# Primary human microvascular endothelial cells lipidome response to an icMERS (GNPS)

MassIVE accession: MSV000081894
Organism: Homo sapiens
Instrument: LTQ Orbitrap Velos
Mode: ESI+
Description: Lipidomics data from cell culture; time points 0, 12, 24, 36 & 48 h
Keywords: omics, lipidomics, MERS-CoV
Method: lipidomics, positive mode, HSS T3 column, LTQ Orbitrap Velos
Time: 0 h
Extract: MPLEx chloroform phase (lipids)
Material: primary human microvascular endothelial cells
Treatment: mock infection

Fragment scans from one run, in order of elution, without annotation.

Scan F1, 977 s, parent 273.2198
mz|Abundance
273.220|100.0
147.116|13.7
255.210|11.3
217.158|6.1
159.116|4.6
167.142|3.7
199.147|3.4
109.100|3.1
245.225|2.9
127.111|2.8

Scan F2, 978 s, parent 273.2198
mz|Abundance
255.221|100.0
147.129|47.5
167.146|30.3
217.179|24.2
245.225|20.0
159.105|15.8
173.203|10.9
199.125|10.1
127.100|7.4
189.161|6.9

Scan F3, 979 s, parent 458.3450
mz|Abundance
315.179|100.0
165.090|83.5
133.085|79.1
121.064|68.0
291.230|47.0
209.116|38.4
103.038|31.4
247.205|29.8
177.111|14.2
147.080|12.1

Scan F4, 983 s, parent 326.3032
mz|Abundance
326.304|100.0
298.309|73.8
284.294|15.4

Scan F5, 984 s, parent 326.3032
mz|Abundance
298.311|100.0
308.293|35.8
309.249|35.3
183.046|33.9
284.299|15.9
291.324|8.0
256.155|7.8
270.199|5.1
299.338|4.3

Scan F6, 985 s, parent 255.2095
mz|Abundance
195.123|100.0
237.196|92.1
199.140|49.1
219.180|28.8
255.214|24.2
185.119|13.5
213.127|12.2
145.127|11.6
171.171|11.0
173.182|10.4

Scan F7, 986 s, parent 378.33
mz|Abundance
360.251|100.0
361.257|68.5
228.192|57.6
227.253|32.1
304.231|26.5
333.357|19.0
97.117|15.3
342.391|11.7
322.288|10.7
234.210|10.6

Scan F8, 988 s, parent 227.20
mz|Abundance
209.125|100.0
169.103|52.9
191.187|52.7
165.101|51.9
210.256|13.1
133.129|12.5
181.210|10.0
171.208|8.0
123.144|5.1
143.167|4.8

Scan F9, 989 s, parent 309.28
mz|Abundance
291.226|100.0
251.251|29.5
273.280|24.9
109.101|14.1
253.210|13.6
165.159|11.5
151.159|10.8
292.242|9.4
123.126|8.3
277.144|7.3

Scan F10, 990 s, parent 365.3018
mz|Abundance
348.327|100.0
349.333|35.2
297.135|27.6
330.347|21.1
308.379|10.6
123.163|8.3
334.256|8.2
331.348|7.8
310.272|7.7
306.362|7.5

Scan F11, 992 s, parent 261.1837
mz|Abundance
243.124|100.0
261.186|63.9
177.090|47.8
191.108|46.1
149.126|28.6
205.257|25.3
107.144|18.9
163.210|17.2
203.228|14.3
135.108|14.2

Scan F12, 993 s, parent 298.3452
mz|Abundance
280.282|100.0
270.310|67.8
281.254|33.0
263.300|11.2
262.314|6.6
239.207|5.4
256.272|3.9
235.226|3.8
242.291|3.5

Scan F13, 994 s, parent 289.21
mz|Abundance
271.223|100.0
233.084|29.5
191.156|22.9
243.207|15.8
219.116|15.7
205.130|14.2
231.283|10.4
215.198|9.7
177.174|9.4
149.079|9.3

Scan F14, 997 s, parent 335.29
mz|Abundance
317.247|100.0
299.288|15.1
179.191|13.2
123.123|13.2
279.294|10.4
109.064|9.4
221.172|8.8
251.198|8.5
193.224|7.8
318.223|7.6

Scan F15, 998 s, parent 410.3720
mz|Abundance
392.320|100.0
393.293|39.5
352.311|34.9
350.350|32.7
364.324|11.3
365.327|10.2
374.337|8.7
250.224|6.4
354.323|5.8
210.108|5.1

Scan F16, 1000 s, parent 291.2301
mz|Abundance
273.184|100.0
255.207|14.7
245.243|13.4
147.107|8.8
273.881|3.7
167.121|3.0

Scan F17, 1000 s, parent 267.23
mz|Abundance
267.231|100.0
249.220|32.4
183.137|23.9
137.132|19.8
123.116|13.7
109.101|12.6
151.147|11.8
95.085|10.7
231.210|8.8
221.225|8.6

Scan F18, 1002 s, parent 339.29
mz|Abundance
321.287|100.0
283.150|22.5
293.250|18.8
217.091|10.6
303.306|7.6
265.258|5.3
322.299|4.3
99.138|4.2
151.123|4.0
281.326|3.7

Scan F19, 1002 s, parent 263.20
mz|Abundance
263.199|100.0
175.111|10.9
135.080|9.1
151.075|6.7
165.090|6.3
149.095|5.4
179.106|5.0
123.116|4.7
161.095|3.5
245.225|3.4

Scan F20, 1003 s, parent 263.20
mz|Abundance
245.197|100.0
175.130|28.2
179.068|17.9
149.086|16.0
135.147|15.8
151.152|15.1
165.135|11.4
189.121|10.5
137.146|9.4
205.251|7.9

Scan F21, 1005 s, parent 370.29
mz|Abundance
353.289|100.0
227.140|78.9
352.406|74.2
334.323|8.6
314.280|6.3
335.346|5.0
325.324|3.8
315.214|3.3
241.171|3.2

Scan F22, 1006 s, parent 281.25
mz|Abundance
263.217|100.0
245.253|33.7
221.155|25.8
207.190|22.3
264.317|12.1
205.160|8.8
155.168|7.2
246.286|7.2
239.228|7.2
165.206|6.9

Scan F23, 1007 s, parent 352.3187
mz|Abundance
335.293|100.0
95.085|28.1
109.100|24.3
123.116|20.6
317.282|19.8
352.320|15.2
137.132|11.3
141.127|8.2
307.298|8.0
142.158|7.9

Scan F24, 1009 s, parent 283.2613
mz|Abundance
265.239|100.0
247.222|57.2
123.090|12.9
151.164|11.1
137.089|10.6
109.150|10.1
165.138|8.9
191.185|8.6
141.147|8.3
99.088|8.2

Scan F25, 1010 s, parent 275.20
mz|Abundance
257.196|100.0
191.165|36.1
205.163|30.1
219.147|19.4
149.073|18.0
107.009|13.9
177.091|12.2
217.255|9.7
203.130|8.8
163.211|7.7

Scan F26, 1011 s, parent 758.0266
mz|Abundance
740.639|100.0
281.156|44.0
255.219|43.9
340.039|40.7
722.452|38.2
739.427|29.2
723.513|28.1
741.590|27.9
646.583|26.7
749.429|26.7

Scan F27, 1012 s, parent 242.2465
mz|Abundance
224.208|100.0
225.176|96.2
207.152|56.6
189.224|24.6
206.175|19.6
200.192|13.4
186.144|11.0
158.125|6.0
129.087|5.4
234.221|5.4

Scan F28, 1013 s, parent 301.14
mz|Abundance
217.115|100.0
283.298|74.5
245.148|36.8
149.083|29.2
282.342|25.0
140.178|23.2
189.148|23.2
255.308|17.8
240.265|16.3
259.236|15.2

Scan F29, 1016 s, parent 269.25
mz|Abundance
251.227|100.0
233.238|68.0
123.133|14.5
227.130|10.9
137.141|9.9
213.128|7.5
111.099|7.2
127.131|6.5
223.202|5.8
193.147|5.7

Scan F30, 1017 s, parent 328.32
mz|Abundance
310.341|100.0
311.222|35.2
170.212|8.4
169.107|6.6
253.054|3.6
293.270|3.5
286.237|3.3
272.155|3.2
215.233|3.2
300.346|3.1

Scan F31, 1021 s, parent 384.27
mz|Abundance
255.078|100.0
366.334|40.2
367.311|36.4
227.141|16.4
349.310|12.1
339.368|11.3
348.275|10.0
352.331|5.9
326.344|5.3
328.245|3.6

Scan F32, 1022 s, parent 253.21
mz|Abundance
235.199|100.0
207.178|19.8
151.145|18.4
137.106|12.2
197.193|11.8
217.194|11.7
123.130|11.4
183.195|9.0
111.087|8.8
109.084|7.9

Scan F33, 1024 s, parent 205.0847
mz|Abundance
149.062|100.0
135.114|25.7
187.209|17.5
163.153|14.5
109.096|8.6
125.965|3.4

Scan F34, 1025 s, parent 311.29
mz|Abundance
151.165|100.0
275.246|88.6
293.277|77.6
109.106|52.9
165.178|45.5
123.132|33.6
191.198|29.4
137.139|26.9
179.220|24.5
95.095|23.8

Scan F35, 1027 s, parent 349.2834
mz|Abundance
331.329|100.0
191.182|21.1
123.113|19.9
149.181|15.5
293.222|14.6
291.359|14.1
313.389|11.3
97.106|10.6
265.257|6.7
275.297|6.5

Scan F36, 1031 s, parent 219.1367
mz|Abundance
201.138|100.0
135.080|67.9
149.165|57.5
163.120|54.2
177.210|16.1
121.095|12.2
191.048|11.6
173.157|10.6
175.123|9.5
131.101|9.2

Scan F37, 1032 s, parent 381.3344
mz|Abundance
363.324|100.0
109.101|52.3
151.147|32.0
123.116|31.6
345.314|20.7
191.179|20.2
95.085|19.8
137.132|16.9
163.147|15.9
97.101|12.0

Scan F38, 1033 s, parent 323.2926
mz|Abundance
123.116|100.0
323.288|81.3
109.101|67.9
95.085|34.0
137.132|28.9
151.147|26.6
191.178|22.3
305.283|21.7
149.132|21.7
121.100|20.4

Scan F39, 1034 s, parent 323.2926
mz|Abundance
305.288|100.0
287.258|23.6
123.111|16.0
267.129|12.7
265.233|12.3
109.151|7.9
277.312|6.9
151.156|6.0
249.310|5.6
281.307|5.0

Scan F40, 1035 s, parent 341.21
mz|Abundance
219.132|100.0
323.248|44.9
285.175|13.0
163.176|9.3
151.133|8.9
135.046|7.0
299.283|6.1
201.195|6.1
324.338|5.8
149.142|5.6

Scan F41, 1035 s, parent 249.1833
mz|Abundance
249.184|100.0
151.075|17.4
165.090|15.8
135.080|11.8
175.111|9.9
149.095|9.4
231.173|7.9
179.106|7.3
109.100|5.5
161.095|5.3

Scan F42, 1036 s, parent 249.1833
mz|Abundance
231.200|100.0
151.082|35.0
165.129|30.5
193.160|27.4
175.189|26.5
149.085|24.3
135.061|18.5
109.093|16.6
123.116|15.6
163.196|11.5

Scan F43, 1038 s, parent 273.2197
mz|Abundance
273.220|100.0
147.116|14.8
255.210|12.7
159.116|5.0
167.142|4.2
217.158|4.0
109.101|3.5
127.111|3.1
199.147|3.0
245.225|2.8

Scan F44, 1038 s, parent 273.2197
mz|Abundance
255.221|100.0
147.108|46.4
167.200|35.6
245.229|21.2
159.157|16.1
217.174|13.3
173.142|10.1
127.121|9.0
199.201|8.3
177.205|6.2

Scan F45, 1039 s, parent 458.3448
mz|Abundance
315.179|100.0
165.090|91.9
133.085|90.0
121.064|69.6
291.231|51.5
209.116|39.3
247.205|37.5
103.038|16.3
177.111|14.9
147.080|14.0

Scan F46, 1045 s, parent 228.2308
mz|Abundance
211.137|100.0
193.188|77.0
175.165|32.0
210.169|21.8
151.180|4.1

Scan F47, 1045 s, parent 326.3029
mz|Abundance
326.304|100.0
298.309|74.7
284.293|17.7

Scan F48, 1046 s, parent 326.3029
mz|Abundance
298.335|100.0
309.268|27.8
183.103|25.0
308.301|24.9
284.318|16.7
291.324|6.2
270.206|3.6

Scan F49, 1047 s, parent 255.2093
mz|Abundance
237.235|100.0
199.159|65.3
195.174|51.4
219.218|33.6
185.150|14.2
171.146|13.8
213.127|12.4
145.094|12.1
227.214|9.8
157.061|9.4

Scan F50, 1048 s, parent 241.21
mz|Abundance
223.216|100.0
205.221|20.8
171.142|10.7
185.166|9.3
143.077|8.2
157.130|8.0
129.144|3.6

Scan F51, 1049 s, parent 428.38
mz|Abundance
411.402|100.0
410.343|44.6
383.385|31.2
365.408|24.3
299.039|15.5
393.350|14.2
341.057|14.0
373.302|7.4
392.270|7.2
382.315|6.5

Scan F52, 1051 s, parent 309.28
mz|Abundance
291.249|100.0
251.247|37.3
273.255|26.2
253.242|16.7
109.110|16.4
123.099|10.5
277.221|6.7
149.144|6.5
221.085|6.3
249.281|5.8

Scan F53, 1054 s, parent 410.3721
mz|Abundance
392.342|100.0
350.297|33.7
352.353|19.7
393.338|15.3
364.385|10.9
374.349|10.7
369.131|7.3
365.373|7.2
391.318|4.3
375.389|3.9

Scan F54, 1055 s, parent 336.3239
mz|Abundance
336.323|100.0
319.298|97.2
301.288|60.3
109.101|20.6
95.085|19.9
123.116|14.9
97.101|13.0
135.116|12.4
149.132|10.6
114.091|10.1

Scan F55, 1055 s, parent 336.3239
mz|Abundance
319.332|100.0
301.298|34.4
318.280|13.0
273.204|7.9
240.229|5.7
291.185|4.6
226.277|4.5
198.191|4.0
147.127|3.8
212.199|3.8

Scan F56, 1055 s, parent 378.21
mz|Abundance
360.295|100.0
300.260|64.6
111.080|53.4
352.099|51.6

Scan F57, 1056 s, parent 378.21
mz|Abundance
360.274|100.0
361.255|53.2
115.085|16.2
333.264|15.1
97.100|13.9
318.342|13.4
99.085|12.5
320.270|12.1
122.991|12.0
305.223|11.9

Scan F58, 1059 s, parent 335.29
mz|Abundance
317.320|100.0
299.296|15.4
251.315|8.9
279.254|8.4
193.170|8.2
209.138|8.1
237.298|8.0
165.186|7.6
195.160|7.4
191.194|7.3

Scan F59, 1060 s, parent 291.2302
mz|Abundance
273.229|100.0
255.229|14.2
245.248|12.1
147.130|8.2
195.154|3.2
235.141|3.1

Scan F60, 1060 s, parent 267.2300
mz|Abundance
267.231|100.0
249.220|41.7
137.132|35.4
183.137|30.7
123.116|25.3
109.101|24.5
95.085|19.7
151.147|17.9
165.127|16.5
113.059|15.5

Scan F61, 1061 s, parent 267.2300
mz|Abundance
249.268|100.0
221.247|18.4
231.231|17.0
165.176|14.1
183.167|13.4
123.143|11.9
137.172|11.5
151.149|9.6
109.129|7.4
211.262|6.9

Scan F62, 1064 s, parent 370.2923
mz|Abundance
353.248|100.0
227.117|77.6
352.344|42.0
314.216|3.8
315.235|3.4
310.286|3.4

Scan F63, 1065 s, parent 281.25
mz|Abundance
263.261|100.0
235.230|24.4
245.215|22.7
207.101|20.1
264.175|19.9
197.211|9.8
221.138|9.3
137.146|8.1
123.035|7.7
225.148|7.5

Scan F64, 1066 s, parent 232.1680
mz|Abundance
215.203|100.0
176.157|91.3
214.077|55.2
190.093|40.4
136.165|28.9
204.122|20.7
230.157|18.3
174.172|17.1
149.155|14.8
135.172|10.7

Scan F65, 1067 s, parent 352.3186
mz|Abundance
335.293|100.0
95.085|29.0
109.101|23.5
317.282|20.1
123.116|18.6
352.320|16.7
137.132|10.8
142.158|10.5
307.298|8.4
141.127|7.7

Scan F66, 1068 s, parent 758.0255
mz|Abundance
340.003|100.0
281.246|38.1
282.250|30.0
255.231|14.2
133.085|5.7
249.119|4.9
281.049|4.9
539.224|4.8
723.280|4.5
206.949|4.4

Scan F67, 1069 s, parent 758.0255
mz|Abundance
740.554|100.0
339.920|92.9
281.093|22.5
741.503|16.9
646.549|15.5
255.180|14.2
739.370|13.3
749.479|10.9
722.517|10.6
713.621|9.1

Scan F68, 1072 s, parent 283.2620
mz|Abundance
283.262|100.0
109.101|47.4
95.085|44.1
123.116|25.4
121.101|21.7
97.100|20.0
149.132|17.2
135.116|17.0
107.085|11.8
137.132|11.6

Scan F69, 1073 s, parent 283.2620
mz|Abundance
265.281|100.0
247.272|45.8
283.264|12.8
123.145|11.8
137.169|10.8
109.104|7.7
165.170|6.6
207.207|5.6
191.202|5.5
141.135|5.3

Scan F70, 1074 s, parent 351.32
mz|Abundance
333.324|100.0
315.337|21.8
191.149|15.1
335.357|11.0
109.072|10.0
334.346|8.7
193.231|7.2
149.188|6.5
295.281|5.9
123.128|5.2

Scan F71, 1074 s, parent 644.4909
mz|Abundance
133.085|100.0
177.111|32.0
117.090|11.7
461.322|5.5
255.230|5.4
97.101|4.7
131.070|4.5
256.234|4.2
257.248|4.0
221.137|3.8

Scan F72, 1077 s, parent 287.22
mz|Abundance
269.221|100.0
203.219|43.5
231.292|38.8
270.221|21.6
149.122|21.4
217.204|21.4
177.228|15.1
175.200|14.6
241.151|14.0
191.129|13.5

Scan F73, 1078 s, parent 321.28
mz|Abundance
303.253|100.0
209.155|58.7
263.273|14.7
285.251|12.0
195.125|11.5
181.183|10.2
265.162|9.4
223.208|9.1
149.110|9.0
304.209|7.7

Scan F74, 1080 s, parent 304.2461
mz|Abundance
286.229|100.0
287.208|96.3
248.254|29.1
269.110|13.4
220.119|12.1
192.189|10.6
149.134|10.2
206.265|9.6
143.139|8.1
177.105|7.8

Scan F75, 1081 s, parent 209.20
mz|Abundance
191.114|100.0
149.046|58.8
167.065|38.8
151.191|9.9
153.183|7.1
121.143|5.8
123.164|5.2
173.219|4.9

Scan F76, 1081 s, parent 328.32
mz|Abundance
328.319|100.0
310.309|10.3
299.313|5.4
300.316|4.4
267.268|1.3
298.309|0.7
285.299|0.7

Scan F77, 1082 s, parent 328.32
mz|Abundance
310.350|100.0
311.262|21.8
300.251|5.0

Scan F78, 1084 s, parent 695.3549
mz|Abundance
686.710|100.0
677.633|31.1
678.503|16.5
637.421|9.2
665.158|8.8
171.205|5.1
619.482|4.4
309.285|4.2
635.765|4.1
310.293|3.9

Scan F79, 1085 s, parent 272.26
mz|Abundance
255.251|100.0
62.009|33.1
254.272|17.8

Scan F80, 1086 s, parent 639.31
mz|Abundance
583.299|100.0
582.399|23.1
611.387|20.7
527.280|3.4

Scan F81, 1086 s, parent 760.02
mz|Abundance
184.072|100.0
133.085|29.5
171.136|19.3
281.246|14.0
309.276|13.4
227.200|12.4
255.232|9.0
520.918|8.1
609.670|7.8
177.111|7.6

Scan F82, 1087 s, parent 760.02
mz|Abundance
743.374|100.0
751.995|60.8
730.154|59.7
309.334|22.2
751.197|18.0
593.355|13.7
741.762|13.3
725.486|9.2
547.336|8.5
184.074|8.4

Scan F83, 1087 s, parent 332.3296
mz|Abundance
332.330|100.0
240.268|37.2
91.054|22.4

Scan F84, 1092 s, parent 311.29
mz|Abundance
151.113|100.0
275.236|87.4
293.238|63.7
109.079|48.1
165.126|47.1
123.089|35.3
191.194|28.7
95.084|25.4
137.091|24.0
233.184|20.8

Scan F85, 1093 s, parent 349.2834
mz|Abundance
331.342|100.0
123.104|14.4
149.171|12.4
291.363|12.2
163.190|11.9
313.222|10.8
293.323|9.4
223.258|7.5
237.204|7.3
137.129|6.8

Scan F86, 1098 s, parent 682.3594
mz|Abundance
637.388|100.0
665.497|79.0
255.274|11.5
673.864|4.7

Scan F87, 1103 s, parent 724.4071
mz|Abundance
689.366|100.0
707.505|59.9
706.579|43.2
661.539|24.7
637.415|22.8
638.500|22.3
715.983|21.7
695.048|21.4
171.162|14.8
255.095|13.4

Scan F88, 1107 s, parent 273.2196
mz|Abundance
256.194|100.0
148.111|28.9
147.098|22.9
168.124|17.2
273.221|16.8
246.220|16.4
167.138|12.3
160.114|9.8
257.151|9.4
159.111|7.1

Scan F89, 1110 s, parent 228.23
mz|Abundance
211.163|100.0
193.134|84.7
175.185|41.4
210.257|24.6
192.211|6.2
151.173|3.8
166.174|3.2
169.149|3.2

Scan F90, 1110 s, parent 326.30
mz|Abundance
326.304|100.0
298.309|90.9
284.294|11.4

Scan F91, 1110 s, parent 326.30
mz|Abundance
298.364|100.0
309.294|23.5
308.341|18.8
183.092|15.9
284.339|9.3
291.283|6.1

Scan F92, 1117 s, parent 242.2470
mz|Abundance
225.202|100.0
207.186|72.6
224.149|68.1
189.116|30.0
200.207|22.9
214.240|12.5
196.187|9.6
215.236|8.3
143.148|8.3
201.043|6.7

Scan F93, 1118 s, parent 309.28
mz|Abundance
291.243|100.0
251.230|36.8
273.236|29.0
109.111|15.7
151.131|13.7
165.177|11.7
253.130|9.6
123.126|8.4
267.221|7.5
149.181|7.0

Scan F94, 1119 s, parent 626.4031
mz|Abundance
609.322|100.0
341.210|31.6
553.260|17.3

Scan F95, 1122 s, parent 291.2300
mz|Abundance
291.230|100.0
273.220|34.2
109.101|11.3
245.226|9.8
255.210|9.8
147.116|8.2
123.116|7.2
95.085|6.6
121.101|5.5
163.147|5.4

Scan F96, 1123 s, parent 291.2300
mz|Abundance
273.224|100.0
245.132|13.2
255.164|12.6
147.115|7.0
235.219|6.3
167.144|5.2
207.153|5.0
109.098|4.7
274.175|4.6
203.245|4.2

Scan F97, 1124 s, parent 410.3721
mz|Abundance
392.354|100.0
393.257|49.2
352.356|44.6
368.984|24.9
365.304|23.1
130.160|22.7
375.272|11.1
350.395|10.2
374.289|7.5
364.251|7.2

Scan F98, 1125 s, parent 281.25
mz|Abundance
263.238|100.0
235.251|36.1
245.220|22.5
207.157|21.4
264.230|21.2
197.135|13.4
151.131|11.3
211.173|10.0
183.153|9.8
123.116|9.7

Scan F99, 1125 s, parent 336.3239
mz|Abundance
336.323|100.0
319.298|94.6
301.288|55.3
109.101|21.7
95.085|21.6
123.116|17.4
135.116|12.8
97.100|11.9
137.132|9.8
121.101|9.6

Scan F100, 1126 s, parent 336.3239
mz|Abundance
319.354|100.0
301.352|32.9
318.346|10.2
226.193|4.5
240.273|4.3
280.273|3.8
252.279|3.4
254.256|3.1
238.256|3.0

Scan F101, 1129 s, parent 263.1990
mz|Abundance
263.199|100.0
175.111|15.8
135.080|15.5
151.075|14.7
165.090|10.1
179.106|8.4
149.095|7.7
123.116|7.3
161.095|6.8
245.225|6.0

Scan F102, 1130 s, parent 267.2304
mz|Abundance
267.230|100.0
249.220|42.1
137.132|37.8
183.137|33.4
123.116|29.5
109.101|26.4
95.085|24.1
151.147|20.0
179.142|16.7
165.127|15.6

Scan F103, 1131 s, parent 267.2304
mz|Abundance
249.224|100.0
183.162|17.9
221.215|17.2
165.149|13.0
231.215|12.7
137.117|10.9
123.092|10.2
151.122|8.7
211.157|7.3
179.138|6.2

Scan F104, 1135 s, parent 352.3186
mz|Abundance
335.293|100.0
95.085|28.3
109.101|25.3
317.282|18.9
123.116|18.9
352.320|15.7
137.132|10.2
307.298|9.2
142.158|8.7
161.132|7.0

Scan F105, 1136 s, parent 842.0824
mz|Abundance
468.013|100.0
825.121|45.5
339.960|38.1
824.438|18.5
486.023|8.6
466.883|3.8
657.700|3.8

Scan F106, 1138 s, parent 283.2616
mz|Abundance
283.262|100.0
95.085|26.6
109.101|25.1
123.116|16.1
121.101|12.2
97.100|12.0
135.116|11.7
149.132|9.2
107.085|7.4
111.116|6.7

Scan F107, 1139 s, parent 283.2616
mz|Abundance
265.220|100.0
247.261|38.1
123.117|10.1
137.139|9.4
163.198|8.0
177.197|7.1
165.117|6.3
151.098|5.5
169.189|4.9
227.210|4.7

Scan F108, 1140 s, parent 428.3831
mz|Abundance
411.307|100.0
410.286|27.6
365.377|22.1
383.313|18.1
392.317|13.6
299.283|12.4
341.132|9.1
393.473|7.8
285.211|5.4
368.297|5.1

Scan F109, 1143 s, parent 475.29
mz|Abundance
419.196|100.0
363.164|56.6
401.186|37.8
345.124|19.2
307.108|13.5
307.072|6.0

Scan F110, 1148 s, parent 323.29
mz|Abundance
305.292|100.0
323.292|22.8
287.256|20.1
123.126|18.7
265.231|18.1
109.104|9.8
165.150|9.0
151.176|8.4
267.156|7.5
191.180|5.9

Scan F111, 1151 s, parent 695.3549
mz|Abundance
686.677|100.0
677.779|23.7
678.609|21.2
637.495|6.5
227.156|5.8
664.945|4.0
309.346|4.0
283.229|3.7
589.452|3.4

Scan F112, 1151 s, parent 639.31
mz|Abundance
583.247|100.0
527.185|31.6
582.243|21.7
639.312|21.3
369.181|14.7
526.182|13.6
611.324|11.2
394.088|8.2
395.090|6.5
393.085|4.5

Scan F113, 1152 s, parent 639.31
mz|Abundance
583.279|100.0
582.368|20.2
611.364|17.2

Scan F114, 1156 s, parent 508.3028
mz|Abundance
341.201|100.0
285.130|85.7
417.209|42.7
491.323|34.4
191.098|28.7
490.340|19.6
367.240|19.4
299.199|9.2
463.347|7.2
473.414|6.3

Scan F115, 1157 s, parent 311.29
mz|Abundance
151.131|100.0
275.249|94.8
293.240|62.2
109.107|46.7
165.137|46.6
123.104|36.6
191.157|30.7
137.097|28.1
179.148|22.7
95.086|22.2

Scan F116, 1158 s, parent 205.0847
mz|Abundance
149.042|100.0
135.145|15.9
187.138|9.9
177.085|6.6

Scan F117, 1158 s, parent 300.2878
mz|Abundance
300.289|100.0
283.262|96.8
282.278|28.7
95.085|11.0
239.236|10.1
109.101|9.0
282.314|5.7
123.116|5.5
140.143|4.6
97.100|3.2

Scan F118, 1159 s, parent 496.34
mz|Abundance
478.389|100.0
184.082|23.7
479.387|17.5
441.257|12.6
104.133|7.0
451.426|3.3
